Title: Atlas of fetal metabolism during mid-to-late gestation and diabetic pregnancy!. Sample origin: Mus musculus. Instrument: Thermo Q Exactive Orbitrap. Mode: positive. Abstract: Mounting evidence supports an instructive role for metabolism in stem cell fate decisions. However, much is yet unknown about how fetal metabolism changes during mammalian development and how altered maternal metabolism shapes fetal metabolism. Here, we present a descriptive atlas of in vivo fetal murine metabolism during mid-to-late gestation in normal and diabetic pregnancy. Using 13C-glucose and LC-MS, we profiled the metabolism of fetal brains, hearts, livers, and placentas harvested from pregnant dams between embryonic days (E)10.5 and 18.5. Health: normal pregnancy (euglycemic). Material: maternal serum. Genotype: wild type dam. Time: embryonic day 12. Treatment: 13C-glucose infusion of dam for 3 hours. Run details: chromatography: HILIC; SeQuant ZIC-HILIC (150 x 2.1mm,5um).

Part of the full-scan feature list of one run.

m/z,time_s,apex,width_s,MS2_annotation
532.353,82,2.4e6,15,
590.358,82,1.4e6,12,
504.322,85,1.7e8,14,
487.295,85,4.0e6,17,
389.252,85,2.5e6,17,
904.587,85,2.4e6,17,
672.340,85,1.8e6,17,
292.191,85,1.7e6,17,
973.583,85,1.2e6,14,
362.985,85,1.1e6,12,
990.611,85,1.1e6,12,
384.580,85,8.6e5,12,
363.237,85,8.2e5,12,
290.188,85,7.7e5,12,
328.199,85,5.7e5,12,
422.591,85,5.3e5,14,
359.482,85,4.1e5,12,
654.329,88,8.6e7,11,
637.301,88,5.7e6,14,
72.703,88,5.1e6,11,
256.850,88,3.1e6,14,
294.860,88,2.8e6,11,
441.786,88,2.4e6,14,
72.814,88,1.8e6,14,
351.242,88,1.8e6,14,
263.683,88,1.1e6,9,
292.442,88,8.6e5,12,
638.335,88,7.8e5,14,
526.359,88,7.3e5,22,
334.477,88,7.2e5,14,
350.206,88,7.0e5,14,
832.581,88,6.6e5,25,
540.424,88,6.6e5,17,
445.635,88,6.1e5,17,
429.371,88,5.7e5,17,
801.550,88,5.3e5,11,
427.263,88,5.0e5,12,
91.286,88,4.7e5,25,
483.645,88,4.6e5,28,
504.019,88,4.4e5,17,
383.763,88,4.1e5,14,
491.794,88,4.0e5,14,
806.566,91,1.5e7,22,PC 38:6; C46H80NO8P [M+H]+
758.566,91,1.5e7,22,PC 34:2; C42H80NO8P [M+H]+
918.573,91,1.2e7,14,
768.566,91,1.1e7,17,
810.598,91,9.7e6,19,PC 38:4; C46H84NO8P [M+H]+
782.567,91,9.4e6,22,
834.597,91,7.5e6,22,
786.598,91,6.3e6,22,
384.770,91,3.0e6,22,
300.198,91,2.6e6,25,
282.334,91,1.8e6,11,
293.190,91,1.1e6,30,
434.778,91,1.0e6,20,
756.551,91,9.9e5,22,
583.375,91,8.7e5,20,
780.551,91,8.3e5,22,
89.618,91,7.6e5,17,
84.285,91,7.5e5,19,
435.393,91,6.0e5,22,
85.396,91,5.1e5,11,
86.951,91,5.1e5,14,
872.766,91,4.6e5,39,
90.066,91,4.2e5,17,
89.729,91,4.1e5,14,
623.497,91,3.8e5,11,
325.320,91,3.8e5,57,
92.732,91,3.6e5,17,
766.550,94,5.5e6,19,
466.174,94,4.4e6,19,
916.558,94,4.3e6,22,
282.225,94,3.2e6,33,
468.190,94,1.3e6,22,
399.249,94,1.3e6,22,
310.309,94,1.2e6,28,
591.580,94,1.1e6,19,
563.400,94,1.0e6,22,
282.344,94,8.5e5,30,
563.187,94,8.1e5,16,
282.252,94,7.4e5,27,
561.386,94,7.3e5,22,
91.286,94,7.0e5,30,
313.142,94,6.7e5,39,
934.568,94,6.5e5,25,
212.200,94,5.9e5,30,
599.388,94,5.6e5,19,
336.567,94,5.5e5,25,
432.236,94,5.2e5,36,
71.085,94,4.2e5,14,
585.373,94,3.9e5,27,
589.564,94,3.7e5,25,
297.232,94,3.6e5,25,
482.403,94,3.6e5,11,
282.278,97,4.6e8,27,
563.549,97,2.0e8,25,
561.533,97,1.2e8,25,
297.289,97,5.1e7,27,C18H37N2O+
299.304,97,2.5e7,27,
280.278,97,3.6e6,27,
280.136,97,3.1e6,16,
265.252,97,2.4e6,27,
280.275,97,2.0e6,25,
280.283,97,1.5e6,25,
416.226,97,1.1e6,14,
668.463,97,1.1e6,25,
308.293,97,9.0e5,25,
764.535,97,8.9e5,22,
451.163,97,8.4e5,16,
362.757,97,8.1e5,16,
210.184,97,7.6e5,22,
315.299,97,7.3e5,22,
247.241,97,6.4e5,27,
332.234,97,6.2e5,25,
730.418,97,5.9e5,19,
281.137,97,5.6e5,22,
341.315,97,5.3e5,25,
449.147,97,5.3e5,14,
128.107,97,4.3e5,27,
135.116,97,4.1e5,25,
358.269,97,4.0e5,14,
168.138,97,3.8e5,27,
386.207,97,3.6e5,25,
280.262,99,5.6e8,27,
296.257,99,5.3e7,25,C18H34NO2+
404.205,99,4.2e7,25,C22H30NO6+
298.273,99,2.8e7,22,
559.518,99,2.6e7,25,
537.534,99,1.7e7,27,C34H69N2O2+
263.236,99,1.6e7,27,C18H31O+
256.262,99,1.5e7,30,
387.179,99,1.2e7,25,
404.218,99,5.4e6,25,
535.518,99,5.1e6,22,
387.192,99,4.8e6,25,
295.273,99,3.7e6,25,
245.226,99,2.8e6,27,
577.528,99,2.7e6,22,
579.544,99,2.6e6,25,
270.242,99,1.8e6,25,
334.249,99,1.5e6,30,
575.512,99,1.2e6,19,
593.523,99,1.1e6,17,
267.122,99,1.1e6,22,
70.065,99,1.1e6,27,
485.357,99,9.9e5,22,
184.169,99,9.8e5,25,
282.232,99,9.0e5,14,
70.569,99,8.6e5,30,
142.122,99,8.6e5,25,
359.252,99,8.2e5,25,
281.319,99,7.9e5,19,
83.085,99,7.0e5,25,
279.231,99,6.7e5,25,
563.201,99,6.5e5,25,
561.673,99,6.0e5,19,
278.295,99,5.9e5,17,
282.303,99,5.4e5,33,
609.518,99,4.9e5,28,
165.163,99,4.8e5,33,
318.239,99,4.3e5,42,
914.543,99,4.1e5,19,
278.185,99,3.9e5,16,
393.214,99,3.9e5,25,
591.507,99,3.7e5,22,
385.774,99,3.6e5,28,
278.247,102,9.0e7,25,
294.242,102,1.9e7,25,
310.236,102,5.8e6,22,
283.116,102,5.0e6,22,
403.174,102,3.8e6,22,
292.226,102,2.8e6,25,
595.539,102,2.5e6,19,
557.502,102,2.2e6,22,
481.471,102,2.2e6,19,
325.247,102,2.1e6,22,
228.231,102,1.9e6,25,
316.210,102,1.9e6,22,
341.242,102,1.7e6,27,
509.502,102,1.7e6,25,
357.237,102,1.6e6,27,
326.231,102,1.2e6,25,
198.185,102,1.1e6,30,
196.169,102,8.5e5,25,
563.908,102,6.6e5,25,
329.279,102,5.9e5,25,
666.445,102,5.8e5,25,
224.200,102,5.7e5,30,
281.393,102,5.6e5,33,
323.232,102,5.4e5,25,
507.487,102,5.0e5,16,
546.352,102,4.7e5,25,
305.257,102,4.5e5,19,
330.218,102,4.4e5,14,
561.890,102,4.4e5,25,
313.284,102,4.0e5,25,
277.216,102,4.0e5,22,
281.144,102,3.7e5,19,
121.064,102,3.7e5,22,
524.369,105,2.1e7,22,LPC 18:0; C26H54NO7P [M+H]+
419.168,105,8.4e6,19,C22H27O8+
316.283,105,8.1e6,22,C18H38NO3+
544.338,105,6.1e6,22,LPC 20:4; C28H50NO7P [M+H]+
420.200,105,5.7e6,22,
314.268,105,5.0e6,22,
568.337,105,5.0e6,25,
436.195,105,4.9e6,19,
243.182,105,4.4e6,27,
280.210,105,3.3e6,30,
401.158,105,3.2e6,19,
328.247,105,2.9e6,22,
200.200,105,2.7e6,22,
308.221,105,2.0e6,25,
261.220,105,1.8e6,27,
395.299,105,1.7e6,16,
242.174,105,1.2e6,25,
526.291,105,8.7e5,22,
280.237,105,8.3e5,27,
375.247,105,8.3e5,25,
482.323,105,8.0e5,22,
119.048,105,7.9e5,22,
300.289,105,7.9e5,27,
272.185,105,7.5e5,22,
290.210,105,6.6e5,30,
381.283,105,6.5e5,14,
278.195,105,5.9e5,25,
479.455,105,5.8e5,16,
291.242,105,5.8e5,22,
510.354,105,5.6e5,14,
181.122,105,4.8e5,22,
248.164,105,4.8e5,14,
611.534,105,4.7e5,25,
332.278,105,4.5e5,22,
72.044,105,4.2e5,30,
255.158,105,4.0e5,14,
262.164,105,3.9e5,40,
246.169,105,3.9e5,14,
520.338,108,1.3e7,25,LPC 18:2; C26H50NO7P [M+H]+
163.132,108,6.2e6,14,
312.252,108,6.1e6,25,C18H34NO3+
203.138,108,3.3e6,14,
522.355,108,2.7e6,25,
276.231,108,2.5e6,25,
280.318,108,1.8e6,11,
180.159,108,1.7e6,14,
330.262,108,1.4e6,19,
280.293,108,9.7e5,22,
320.255,108,9.4e5,45,
307.237,108,8.2e5,16,
282.243,108,8.0e5,14,
365.299,108,7.9e5,16,
274.083,108,7.8e5,16,
223.114,108,6.5e5,14,
282.309,108,6.5e5,19,
278.126,108,5.1e5,27,
217.154,108,5.0e5,16,
228.159,108,5.0e5,25,
171.101,108,4.9e5,19,
345.273,108,4.9e5,30,
344.242,108,4.6e5,28,
418.185,108,4.5e5,16,
183.149,108,4.0e5,14,
172.169,108,3.8e5,11,
542.322,108,3.7e5,25,
342.226,108,3.7e5,25,
496.338,110,3.2e7,22,LPC 16:0; C24H50NO7P [M+H]+
258.278,110,5.4e6,22,
212.164,110,3.3e6,19,
186.148,110,2.4e6,14,
282.155,110,2.1e6,30,
282.406,110,1.6e6,22,
171.149,110,1.5e6,17,
257.221,110,1.1e6,17,
347.289,110,1.0e6,19,
198.148,110,8.7e5,22,
454.291,110,7.6e5,25,
200.164,110,7.4e5,19,
360.200,110,7.3e5,17,
469.173,110,6.8e5,14,
511.518,110,6.7e5,16,
226.143,110,6.0e5,25,
494.322,110,6.0e5,16,
123.080,110,5.2e5,19,
215.127,110,4.7e5,25,
324.216,110,4.5e5,19,
223.153,110,4.3e5,47,
266.159,110,4.1e5,17,
324.201,110,3.7e5,14,
874.781,110,3.7e5,62,
417.277,110,3.6e5,14,
172.133,113,2.0e7,19,C9H18NO2+
230.247,113,1.3e7,17,
241.190,113,9.1e6,14,
309.226,113,2.0e6,17,
155.106,113,1.3e6,19,
109.101,113,1.2e6,22,
221.164,113,1.1e6,11,
182.153,113,1.0e6,28,
363.215,113,9.5e5,11,
280.325,113,9.3e5,30,
210.148,113,8.5e5,22,
295.210,113,7.6e5,11,
518.322,113,4.5e5,19,
244.190,113,4.5e5,19,
224.164,113,4.1e5,19,
260.148,113,3.8e5,22,
450.174,113,3.7e5,19,
229.190,116,5.9e6,11,
158.117,116,2.8e6,32,
190.143,116,2.6e6,14,
152.128,116,1.7e6,14,
221.169,116,1.7e6,25,
170.153,116,1.2e6,30,
347.220,116,9.9e5,34,
292.211,116,9.8e5,17,
188.164,116,5.7e5,8,
344.227,116,5.5e5,11,
141.091,116,4.9e5,30,
274.164,116,3.7e5,19,
302.195,119,4.9e6,8,
215.175,119,2.7e6,11,
192.178,119,2.0e6,8,
192.142,119,2.0e6,17,
192.147,119,1.8e6,11,
290.195,119,1.5e6,11,
192.145,119,1.4e6,11,
192.194,119,1.1e6,11,
283.237,119,4.9e5,14,
186.112,119,4.9e5,19,
449.143,119,3.9e5,11,
192.159,121,7.4e8,11,Triisopropanolamine; C9H21NO3 [M+H]+
201.159,121,2.9e8,11,C10H21N2O2+
184.133,121,2.1e7,11,C10H18NO2+
174.148,121,7.7e6,11,
256.130,121,7.6e6,11,
160.133,121,5.1e6,14,
156.138,121,4.0e6,14,
223.141,121,3.5e6,11,
275.141,121,2.6e6,8,
391.295,121,2.5e6,8,
310.221,121,2.4e6,11,
202.156,121,1.9e6,8,
138.127,121,1.3e6,11,
244.153,121,1.1e6,22,
139.111,121,8.7e5,14,
185.128,121,8.5e5,17,
687.447,121,8.3e5,8,
276.180,121,7.7e5,8,
121.101,121,6.1e5,33,
285.132,121,5.4e5,17,
218.155,121,5.4e5,20,
349.236,121,5.1e5,14,
216.159,121,4.6e5,28,
200.145,124,1.6e7,26,
187.144,124,2.7e6,27,C9H19N2O2+
137.080,124,1.1e6,38,
247.166,124,1.0e6,14,
201.192,124,7.7e5,17,
114.091,127,1.6e6,26,
192.127,127,1.1e6,35,
158.081,127,5.2e5,42,
282.221,127,4.5e5,20,
146.117,130,4.8e5,33,C7H16NO2+
462.296,133,1.1e6,15,
151.096,133,6.3e5,30,
460.281,133,5.3e5,15,
162.112,133,5.0e5,36,
197.093,133,3.9e5,24,
302.244,133,3.6e5,29,
198.052,136,1.6e7,21,C5H13NO5P+
181.026,136,9.9e6,24,
118.086,136,7.6e5,29,C5H12NO2+
222.052,136,6.8e5,30,
304.260,136,3.7e5,41,
170.117,139,2.0e6,55,
173.128,139,6.4e5,30,
208.154,142,4.1e6,39,C9H22NO4+
192.090,142,8.7e5,15,
282.155,142,4.0e5,21,
218.138,145,4.9e5,60,
282.326,145,4.4e5,21,
202.179,154,3.1e6,37,
123.055,157,9.8e6,24,
148.042,160,1.6e6,43,C5H10NO2S+
180.065,160,6.1e5,49,
153.065,163,3.8e6,31,C7H8N2O2 [M+H]+
188.128,163,2.9e6,58,
309.325,163,3.8e5,47,
146.027,172,1.1e6,41,
156.102,176,4.7e5,87,
232.154,179,5.9e5,50,
174.112,185,7.6e5,57,
206.081,195,6.5e5,35,Indolelactic acid; C11H11NO3 [M+H]+
134.060,210,6.8e5,22,
134.027,214,1.0e6,32,
220.117,217,1.7e6,41,pantothenic acid; C9H17NO5 [M+H]+
173.092,217,5.5e5,42,
239.138,217,4.4e5,133,C12H19N2O3+
218.138,223,4.5e5,45,
210.133,226,1.4e6,36,
